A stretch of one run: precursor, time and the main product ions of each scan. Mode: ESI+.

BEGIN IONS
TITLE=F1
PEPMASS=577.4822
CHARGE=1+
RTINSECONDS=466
107.0858 439
109.1014 624
111.0806 457
121.1013 678
133.1010 433
135.1168 589
149.1322 470
183.1373 532
277.2158 999
295.2270 433
END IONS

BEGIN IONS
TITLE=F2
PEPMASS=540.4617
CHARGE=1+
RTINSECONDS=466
110.0965 128
120.0807 78
121.0650 103
126.0914 210
138.0912 999
139.0752 176
156.1018 792
174.1124 309
522.4514 567
540.4628 384
END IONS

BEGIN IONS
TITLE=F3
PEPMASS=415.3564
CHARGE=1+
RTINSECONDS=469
107.0857 552
109.1014 498
121.1012 299
147.1168 371
159.1166 355
175.1115 560
257.1894 295
379.3351 448
397.3454 999
415.3550 508
END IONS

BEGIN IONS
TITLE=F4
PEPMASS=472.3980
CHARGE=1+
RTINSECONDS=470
106.0501 189
109.1013 170
111.0809 139
111.1170 99
113.0599 269
123.1171 162
125.0597 999
137.1322 94
143.0701 492
153.0909 462
END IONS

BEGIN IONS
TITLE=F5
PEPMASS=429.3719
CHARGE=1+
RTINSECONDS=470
109.1013 51
123.1170 40
135.1165 42
147.1164 39
157.1011 44
159.1169 64
175.1112 99
393.3510 140
411.3612 250
429.3720 999
END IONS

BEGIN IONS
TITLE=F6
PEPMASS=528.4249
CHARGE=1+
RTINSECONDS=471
101.0600 97
109.1014 68
129.0546 70
149.0959 170
163.1115 130
167.1064 273
181.1220 48
191.1064 244
209.1169 999
493.3878 191
END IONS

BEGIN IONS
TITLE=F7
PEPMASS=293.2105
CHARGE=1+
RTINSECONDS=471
137.0958 44
149.0232 95
149.0960 57
151.1116 999
159.1166 44
163.1117 87
177.1270 108
223.1324 78
275.2000 71
293.2103 156
END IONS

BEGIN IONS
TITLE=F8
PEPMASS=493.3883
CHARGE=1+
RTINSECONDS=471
101.0600 83
109.1014 172
121.1011 88
125.0596 144
131.0855 85
149.0959 279
163.1115 198
191.1064 254
209.1169 999
493.3910 92
END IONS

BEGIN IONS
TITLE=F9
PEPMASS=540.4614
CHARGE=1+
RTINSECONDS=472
110.0967 105
120.0809 112
121.0648 133
126.0913 203
138.0912 999
139.0752 169
156.1017 791
174.1123 339
522.4512 517
540.4628 399
END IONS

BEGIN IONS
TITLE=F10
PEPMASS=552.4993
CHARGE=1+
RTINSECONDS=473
109.0647 56
109.1016 70
121.1011 60
133.1011 55
252.2687 57
262.2527 381
263.2365 311
268.2629 58
280.2630 999
298.2735 151
END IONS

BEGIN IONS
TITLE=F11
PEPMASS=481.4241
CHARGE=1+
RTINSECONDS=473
107.0858 394
109.1014 999
111.1171 407
119.0857 333
121.1012 380
123.1168 439
133.1011 535
147.1166 392
161.1323 435
245.2256 313
END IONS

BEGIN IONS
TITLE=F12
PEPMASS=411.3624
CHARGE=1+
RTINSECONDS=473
109.1014 351
123.1167 170
135.1169 180
145.1009 191
147.1165 205
157.1011 224
159.1165 263
175.1114 206
393.3508 524
411.3620 999
END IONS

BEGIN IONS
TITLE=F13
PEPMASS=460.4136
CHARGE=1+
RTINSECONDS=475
105.0701 315
107.0857 902
109.1013 999
119.0859 359
121.1012 827
123.1170 574
133.1012 363
135.1167 821
147.1166 406
149.1323 501
END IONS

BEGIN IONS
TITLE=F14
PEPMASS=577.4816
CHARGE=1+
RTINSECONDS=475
107.0857 509
109.1013 951
111.0806 441
119.0856 432
121.1012 999
123.1169 484
125.0960 520
135.1168 533
137.0959 461
277.2155 847
END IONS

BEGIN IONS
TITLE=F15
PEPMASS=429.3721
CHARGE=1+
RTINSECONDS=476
109.1014 371
127.0754 778
128.0788 341
157.1010 290
159.1166 289
175.1116 232
253.1948 239
393.3507 736
411.3613 999
429.3716 527
END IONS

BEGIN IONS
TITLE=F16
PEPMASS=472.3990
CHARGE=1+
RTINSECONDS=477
109.1014 150
111.1170 66
113.0599 42
115.0755 90
123.1168 95
125.0597 999
125.1325 34
137.1326 48
143.0701 667
295.2989 47
END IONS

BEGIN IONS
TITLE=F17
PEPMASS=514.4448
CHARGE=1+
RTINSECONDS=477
109.1015 111
121.1011 100
123.1170 96
141.1271 157
153.1273 162
169.1582 98
183.1378 999
251.2365 307
261.2206 139
279.2314 528
END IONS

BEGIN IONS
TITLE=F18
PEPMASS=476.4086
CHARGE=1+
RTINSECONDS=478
107.0857 787
109.1014 168
119.0858 111
121.1012 140
123.1169 99
125.0961 999
133.1009 83
143.1065 789
147.1167 99
171.1380 83
END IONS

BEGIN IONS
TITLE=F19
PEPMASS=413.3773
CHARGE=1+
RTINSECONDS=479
123.0802 381
133.1010 349
135.1167 297
147.1165 358
159.1164 603
161.1323 447
173.1326 302
255.2098 315
395.3670 999
413.3798 413
END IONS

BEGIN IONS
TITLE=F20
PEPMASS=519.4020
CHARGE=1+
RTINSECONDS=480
100.1122 24
217.1197 14
222.9690 28
235.1301 999
248.9478 36
266.9581 135
319.2239 139
519.4021 357
END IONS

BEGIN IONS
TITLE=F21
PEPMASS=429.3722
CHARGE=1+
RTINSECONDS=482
109.1014 446
123.1172 314
135.1167 317
159.1169 399
175.1117 454
271.2049 297
301.0876 301
393.3514 448
411.3614 999
429.3720 412
END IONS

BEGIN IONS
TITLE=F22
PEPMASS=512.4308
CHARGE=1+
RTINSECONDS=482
101.0600 539
113.0599 528
129.0546 263
133.1011 677
147.1166 289
151.1115 193
157.1010 210
175.1115 911
193.1221 999
211.1326 479
END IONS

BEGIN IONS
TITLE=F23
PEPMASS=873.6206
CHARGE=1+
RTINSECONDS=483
315.1566 89
329.1724 22
441.2968 707
455.3123 999
END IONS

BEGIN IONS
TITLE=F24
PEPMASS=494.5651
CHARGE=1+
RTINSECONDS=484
253.0418 109
270.3148 7
309.1044 230
365.1671 260
383.1760 5
421.2301 14
494.5650 999
END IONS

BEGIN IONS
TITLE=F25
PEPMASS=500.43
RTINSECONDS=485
105.0697 18
107.0860 32
109.1013 79
111.0806 999
113.0600 177
123.1173 19
135.0804 154
135.1164 18
153.0909 676
171.1017 27
END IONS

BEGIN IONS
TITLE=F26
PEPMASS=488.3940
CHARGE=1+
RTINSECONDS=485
109.1014 170
127.1117 885
201.1478 15
327.2524 999
END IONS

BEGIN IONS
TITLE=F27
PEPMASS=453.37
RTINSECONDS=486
109.1013 370
123.1168 370
137.1323 999
201.1634 211
203.1791 341
213.1633 249
215.1790 276
243.2101 300
255.2101 178
393.3507 504
END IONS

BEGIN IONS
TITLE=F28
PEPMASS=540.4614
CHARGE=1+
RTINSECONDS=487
109.0650 317
111.0445 96
119.0855 108
121.1013 116
135.1168 86
139.0750 150
145.1010 274
151.0752 999
163.1114 461
221.1533 109
END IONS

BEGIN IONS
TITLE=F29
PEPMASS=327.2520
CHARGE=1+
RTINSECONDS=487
109.1013 385
127.1117 999
303.1035 42
327.2509 287
END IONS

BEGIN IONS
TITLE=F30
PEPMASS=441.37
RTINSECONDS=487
107.0858 469
109.1014 780
121.1012 770
123.1169 600
133.1011 408
135.1167 434
137.1323 432
149.1323 388
245.2259 394
441.3714 999
END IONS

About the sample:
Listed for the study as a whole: Homo sapiens, Felis catus
Mass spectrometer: qExactive
Preparation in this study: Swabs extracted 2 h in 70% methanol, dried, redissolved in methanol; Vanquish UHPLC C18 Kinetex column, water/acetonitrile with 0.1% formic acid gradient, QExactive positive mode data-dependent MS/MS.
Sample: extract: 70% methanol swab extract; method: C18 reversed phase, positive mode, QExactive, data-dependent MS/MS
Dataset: Fermentation Festival Samples GNPS
Keywords: Fermentation
MassIVE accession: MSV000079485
